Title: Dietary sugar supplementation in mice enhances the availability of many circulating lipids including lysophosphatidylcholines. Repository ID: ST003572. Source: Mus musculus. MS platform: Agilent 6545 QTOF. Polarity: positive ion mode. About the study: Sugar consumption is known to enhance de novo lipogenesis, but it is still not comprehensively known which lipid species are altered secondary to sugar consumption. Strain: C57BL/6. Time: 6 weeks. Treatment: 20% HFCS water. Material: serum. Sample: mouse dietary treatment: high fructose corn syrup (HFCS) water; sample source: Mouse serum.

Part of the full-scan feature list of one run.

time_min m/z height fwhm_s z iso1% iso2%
5.42 412.9 3.7e2 3 - - -
5.43 293.3 1.2e3 9 - - -
5.44 556.4 1.1e3 11 - - -
5.44 528.4 4.6e2 9 - - -
5.46 283.3 1.2e3 3 - - -
5.46 690.4 4.4e2 8 - - -
5.48 557.4 4.0e2 8 - - -
5.48 616.5 3.8e2 16 - - -
5.49 316.3 1.4e3 7 1 25 -
5.50 748.8 9.5e2 28 - - -
5.51 570.5 2.3e3 25 1 39 -
5.51 540.4 3.6e2 8 - - -
5.54 1298.7 4.7e2 18 - - -
5.56 512.4 1.0e3 12 1 47 -
5.56 644.4 1.8e3 10 - - -
5.57 328.4 7.8e2 12 - - -
5.58 672.4 4.6e2 16 - - -
5.60 481.3 4.4e2 8 - - -
5.61 321.2 1.9e3 8 1 27 -
5.64 480.3 1.7e3 9 - - -
5.64 320.3 7.6e2 7 - - -
5.64 645.4 7.5e2 11 - - -
5.64 299.3 6.5e2 8 - - -
5.64 638.8 3.9e2 17 - - -
5.65 600.5 5.0e2 6 - - -
5.66 526.4 2.6e3 27 1 33 -
5.66 468.4 1.3e3 9 1 35 -
5.66 601.4 4.0e2 11 - - -
5.66 263.2 3.5e2 8 - - -
5.67 622.4 4.1e2 8 - - -
5.70 600.4 9.7e2 9 - - -
5.73 242.2 3.7e2 4 - - -
5.74 510.4 4.7e2 19 - - -
5.76 556.4 5.7e2 9 - - -
5.76 820.5 3.9e2 4 - - -
5.77 336.3 1.2e3 9 1 35 -
5.78 424.4 1.1e3 9 - - -
5.78 588.8 4.1e2 22 - - -
5.79 804.5 5.7e2 246 - - -
5.80 293.3 9.6e2 10 - - -
